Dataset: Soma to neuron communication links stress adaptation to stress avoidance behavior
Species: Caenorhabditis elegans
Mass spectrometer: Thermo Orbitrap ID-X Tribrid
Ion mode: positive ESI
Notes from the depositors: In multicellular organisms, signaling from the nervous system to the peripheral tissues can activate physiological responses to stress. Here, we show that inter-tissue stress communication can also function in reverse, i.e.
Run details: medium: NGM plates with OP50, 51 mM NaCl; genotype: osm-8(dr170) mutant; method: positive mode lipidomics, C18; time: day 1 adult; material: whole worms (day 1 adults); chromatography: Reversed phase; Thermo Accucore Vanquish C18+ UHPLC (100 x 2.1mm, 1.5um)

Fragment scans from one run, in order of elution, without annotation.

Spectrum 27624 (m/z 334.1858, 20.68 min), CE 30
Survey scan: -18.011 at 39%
80.0594 999
214.5296 874
311.4859 950

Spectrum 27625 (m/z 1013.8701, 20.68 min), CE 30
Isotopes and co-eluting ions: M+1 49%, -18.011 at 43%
223.1517 181
310.3111 804
311.3131 377
455.0078 182
605.5872 656
606.5908 999

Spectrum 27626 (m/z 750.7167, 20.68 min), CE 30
88.1119 999
89.1154 30
95.0716 21
100.9945 17
107.8857 17
305.0866 22
529.5221 21

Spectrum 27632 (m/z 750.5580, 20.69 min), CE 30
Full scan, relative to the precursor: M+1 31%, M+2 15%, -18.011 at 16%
88.1119 999
89.1153 22
99.8116 22
112.0163 22
126.2571 19
187.5453 20

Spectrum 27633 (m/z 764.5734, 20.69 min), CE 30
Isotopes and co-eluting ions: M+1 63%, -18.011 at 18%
88.1119 37
102.1274 999
149.0157 22
426.3948 19
478.3404 21

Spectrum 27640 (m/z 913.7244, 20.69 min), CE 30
109.1009 152
124.0408 162
279.2863 161
486.2331 164
545.4661 145
748.6777 156
913.7338 999

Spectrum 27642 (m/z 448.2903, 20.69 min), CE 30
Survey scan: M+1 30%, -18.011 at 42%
88.1118 999
102.1276 286
164.5750 127
307.5894 116
312.6911 127

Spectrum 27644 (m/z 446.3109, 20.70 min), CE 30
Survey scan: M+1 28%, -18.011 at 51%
88.1119 999
95.0266 115
102.1278 341
149.0625 111

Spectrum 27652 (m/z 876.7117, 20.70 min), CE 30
229.9666 122
295.2110 98
309.3117 103
575.5007 188
576.4996 170
604.5251 110
876.7181 999

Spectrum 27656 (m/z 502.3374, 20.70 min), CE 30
88.1119 999
102.1275 334
347.7911 123
469.2823 121

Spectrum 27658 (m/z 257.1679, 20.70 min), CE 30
175.0897 201
239.1844 88
257.1678 999

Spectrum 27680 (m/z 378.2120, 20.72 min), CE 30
50.0970 354
60.7879 350
77.5512 313
87.8045 310
88.1120 999
116.6691 342

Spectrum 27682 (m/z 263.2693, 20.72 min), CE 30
90.8940 75
132.1379 999
146.1541 176
155.8369 77

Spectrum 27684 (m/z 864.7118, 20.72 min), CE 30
125.7534 75
134.5874 89
137.3450 94
148.3185 81
303.1287 90
864.7117 999

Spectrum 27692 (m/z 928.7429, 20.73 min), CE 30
100.1114 198
171.0790 186
340.2230 210
385.8336 179
403.4588 191
928.7475 999

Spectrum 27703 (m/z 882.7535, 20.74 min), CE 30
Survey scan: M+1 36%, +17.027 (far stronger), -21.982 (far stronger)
95.0854 590
109.1017 560
127.1116 362
187.1514 379
193.8131 300
486.3912 341
563.5070 675
600.5063 470
613.5276 349
882.7597 999

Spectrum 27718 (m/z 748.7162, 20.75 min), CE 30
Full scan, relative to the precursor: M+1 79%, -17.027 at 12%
97.1010 999
266.7340 439
287.9806 427
546.7069 467

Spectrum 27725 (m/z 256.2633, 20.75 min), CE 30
170.9686 76
194.0099 133
256.2631 999

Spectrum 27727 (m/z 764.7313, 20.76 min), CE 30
88.1122 29
102.1275 999
103.1314 38
104.7633 17
288.4548 17

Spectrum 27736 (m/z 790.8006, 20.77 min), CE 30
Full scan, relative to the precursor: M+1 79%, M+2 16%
88.1119 999
89.0596 83
94.7468 31
111.2878 37
132.5135 35
171.4341 35
177.1118 38

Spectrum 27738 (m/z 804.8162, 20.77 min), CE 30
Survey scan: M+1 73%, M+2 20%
84.9308 49
102.1274 999
163.1486 55
286.2098 52
371.2165 56
506.8912 56

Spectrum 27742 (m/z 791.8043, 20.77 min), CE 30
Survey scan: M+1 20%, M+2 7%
86.0446 59
88.1119 999
113.8728 44
417.2072 47
469.2419 51

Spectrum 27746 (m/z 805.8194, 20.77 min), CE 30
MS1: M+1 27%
102.1275 999
131.5783 103
146.6423 126
278.0816 103
435.6100 102
549.4874 207

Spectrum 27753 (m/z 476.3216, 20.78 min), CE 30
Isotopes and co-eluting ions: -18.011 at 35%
67.1567 203
88.1120 999
96.1685 184
97.4525 185
98.3209 207
102.1277 776
165.7195 211

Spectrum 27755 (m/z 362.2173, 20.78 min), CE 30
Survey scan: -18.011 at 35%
61.9984 336
63.9114 282
88.1120 999
89.8809 269
99.0435 286
102.1276 419
135.9700 336
235.7898 295
253.2170 373
265.1114 354

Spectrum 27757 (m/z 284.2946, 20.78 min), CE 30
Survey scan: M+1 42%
51.4892 123
68.7009 111
74.1458 112
74.1512 128
184.6645 103
284.2936 999

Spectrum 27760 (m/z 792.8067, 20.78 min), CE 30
88.1118 999
171.3828 63
450.9137 68

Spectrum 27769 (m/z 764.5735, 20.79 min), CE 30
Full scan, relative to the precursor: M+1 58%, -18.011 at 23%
88.1118 24
102.1275 999
103.1317 20
297.3416 19
377.3346 20
679.1901 22

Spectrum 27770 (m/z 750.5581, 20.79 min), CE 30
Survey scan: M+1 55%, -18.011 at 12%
88.1118 999
105.1992 19
131.2906 19
264.6194 18
264.6553 17

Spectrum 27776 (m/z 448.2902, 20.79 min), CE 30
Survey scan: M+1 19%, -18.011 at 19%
88.1119 999
102.1280 189
204.9588 95
366.0657 92

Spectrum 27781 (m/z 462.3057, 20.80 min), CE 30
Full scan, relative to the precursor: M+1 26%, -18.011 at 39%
53.8482 135
56.4518 132
88.1119 999
96.2522 131
102.1276 518
179.5038 126
223.8248 117
273.4695 134

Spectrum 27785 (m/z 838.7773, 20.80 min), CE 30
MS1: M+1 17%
218.0853 945
333.6606 931
584.7514 999

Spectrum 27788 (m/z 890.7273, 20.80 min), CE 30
103.9044 231
262.2921 217
380.9883 264
721.3098 288
830.7786 250
890.7327 999

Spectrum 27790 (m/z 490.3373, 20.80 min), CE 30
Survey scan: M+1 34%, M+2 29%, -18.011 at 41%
78.5361 116
84.7505 124
88.1117 999
90.3438 130
102.1276 324
121.7644 143
258.6006 128

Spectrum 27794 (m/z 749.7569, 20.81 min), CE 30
88.1119 999
90.8969 45
169.8161 41
250.9359 44

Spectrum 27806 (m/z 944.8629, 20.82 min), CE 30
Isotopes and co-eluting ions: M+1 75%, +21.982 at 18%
102.1275 999
260.6840 27
941.1069 33

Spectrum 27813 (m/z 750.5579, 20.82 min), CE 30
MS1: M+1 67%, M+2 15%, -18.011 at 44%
88.1119 999
89.1155 139
129.1481 44
307.6826 52
564.3079 43

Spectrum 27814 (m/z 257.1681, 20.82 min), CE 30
76.6805 108
78.1843 120
78.2129 110
91.6741 108
257.1672 999

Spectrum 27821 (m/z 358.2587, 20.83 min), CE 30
54.2341 204
55.6258 225
88.1117 999
102.1278 511
298.4145 237

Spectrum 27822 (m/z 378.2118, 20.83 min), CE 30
55.9226 461
63.6914 499
88.1116 999
108.4691 485
212.2487 531

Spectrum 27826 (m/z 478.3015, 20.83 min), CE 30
88.1118 999
102.1272 11

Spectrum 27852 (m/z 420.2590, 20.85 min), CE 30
88.1115 834
102.1277 999
193.2203 428
205.9266 375

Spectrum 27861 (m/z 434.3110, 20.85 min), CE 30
51.9350 160
88.1118 999
91.3292 144
240.6940 177
258.6303 160
402.5305 162

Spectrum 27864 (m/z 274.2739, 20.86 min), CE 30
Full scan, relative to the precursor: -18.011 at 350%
58.7701 99
61.5578 119
73.2745 92
74.0676 114
76.6539 95
98.2955 117
115.0489 106
144.4187 97
274.2745 999

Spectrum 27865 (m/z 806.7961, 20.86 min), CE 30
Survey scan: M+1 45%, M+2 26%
88.1121 999
102.1279 598
211.0871 288

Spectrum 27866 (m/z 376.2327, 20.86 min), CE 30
58.4419 214
64.1636 203
75.7203 243
88.1119 999
97.8021 266
102.1274 263
117.2412 193
313.5071 216

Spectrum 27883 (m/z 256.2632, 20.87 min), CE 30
78.9219 89
125.9905 88
158.1774 81
194.0085 87
256.2632 999

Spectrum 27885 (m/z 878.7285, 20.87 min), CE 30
121.1030 90
598.4878 101
878.7269 999

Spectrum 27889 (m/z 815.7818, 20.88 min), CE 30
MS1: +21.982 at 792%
90.1858 120
115.8213 124
117.5096 121
217.2838 114
229.5098 139
523.4755 399
556.5312 999

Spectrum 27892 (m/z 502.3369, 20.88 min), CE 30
66.5917 99
87.8675 86
88.1119 999
102.1275 302
244.7126 93
425.6230 103

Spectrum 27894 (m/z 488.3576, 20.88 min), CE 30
74.0960 189
75.9665 151
88.1119 999
102.1277 658

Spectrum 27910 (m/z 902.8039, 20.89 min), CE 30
113.9688 931
250.2533 999
299.9880 784
805.9682 805

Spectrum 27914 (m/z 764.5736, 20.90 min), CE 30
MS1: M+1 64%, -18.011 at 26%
88.1121 44
102.1275 999
180.9439 17
189.8208 18
301.8435 21
553.9463 19

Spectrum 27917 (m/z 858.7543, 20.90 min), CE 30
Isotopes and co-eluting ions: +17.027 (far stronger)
95.0858 537
121.1015 421
168.0393 349
250.2530 999
573.4900 856
575.5035 948

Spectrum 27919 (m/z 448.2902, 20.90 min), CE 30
50.5056 108
67.8056 99
74.0962 180
88.1119 999
89.3036 150
102.1278 284
111.7869 105

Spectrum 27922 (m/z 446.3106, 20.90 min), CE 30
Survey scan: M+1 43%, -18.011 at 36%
88.1119 999
102.1276 581
122.1198 129
195.7822 123

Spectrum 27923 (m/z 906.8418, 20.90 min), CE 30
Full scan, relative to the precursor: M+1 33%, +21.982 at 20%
102.1274 999
392.2359 191
496.9417 227
754.8866 209
868.5445 216

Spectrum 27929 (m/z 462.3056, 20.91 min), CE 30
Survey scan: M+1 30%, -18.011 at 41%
61.7266 170
67.4391 161
87.6957 169
88.1118 999
95.1868 168
97.3529 180
102.1277 697
108.8037 188
228.8582 203
432.6495 219

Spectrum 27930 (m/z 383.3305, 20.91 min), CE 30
51.3789 141
52.7230 162
55.1786 135
93.7267 172
144.7923 147
261.1500 136
383.3309 999

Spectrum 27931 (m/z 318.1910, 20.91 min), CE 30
55.4412 995
61.8532 819
71.3329 945
89.7677 926
90.3236 961
129.8705 999

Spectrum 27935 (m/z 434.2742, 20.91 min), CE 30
79.5398 183
88.1123 999
280.1941 196
345.5215 216
430.7488 208

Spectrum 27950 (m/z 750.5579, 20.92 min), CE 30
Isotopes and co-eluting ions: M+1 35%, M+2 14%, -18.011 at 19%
88.1119 999
427.3920 26
436.2334 20
527.9930 22

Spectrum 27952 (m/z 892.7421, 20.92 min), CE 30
102.1275 480
397.7749 46
892.7453 999

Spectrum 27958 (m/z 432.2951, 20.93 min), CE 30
88.1119 999
102.1279 444
159.0656 284
355.2898 140

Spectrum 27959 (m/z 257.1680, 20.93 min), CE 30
88.1118 121
175.0906 129
257.1678 999

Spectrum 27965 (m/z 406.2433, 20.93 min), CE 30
49.9992 167
50.0426 217
88.1119 999
104.3831 169

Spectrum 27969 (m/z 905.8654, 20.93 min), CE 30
98.0872 110
102.1275 999
195.0770 107
247.9610 135
392.0240 116
601.5274 178
623.5034 147
677.1071 114

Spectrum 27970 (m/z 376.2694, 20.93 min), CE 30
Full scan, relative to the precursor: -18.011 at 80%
88.1120 999
96.0275 238
96.0994 217
154.8994 249
254.9172 243

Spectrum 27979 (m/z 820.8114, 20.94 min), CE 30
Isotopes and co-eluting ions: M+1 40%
102.1273 999
213.5868 94
326.6187 90
535.4737 210

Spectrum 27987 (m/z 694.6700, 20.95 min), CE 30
81.9513 719
88.1119 999
92.9467 806
98.0975 760
148.1564 778
166.8475 815
473.0233 779

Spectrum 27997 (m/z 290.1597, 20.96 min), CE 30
139.1438 573
169.0856 950
187.9768 999
205.9875 856

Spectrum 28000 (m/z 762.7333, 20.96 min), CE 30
347.6889 770
725.8977 999

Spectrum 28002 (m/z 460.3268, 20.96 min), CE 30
88.1119 999
102.1274 749
119.0855 645
159.0658 687
383.3157 763

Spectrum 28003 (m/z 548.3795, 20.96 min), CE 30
61.9110 308
88.1121 999
102.1277 601
157.1297 321
417.3577 407
462.1909 345
482.0554 328
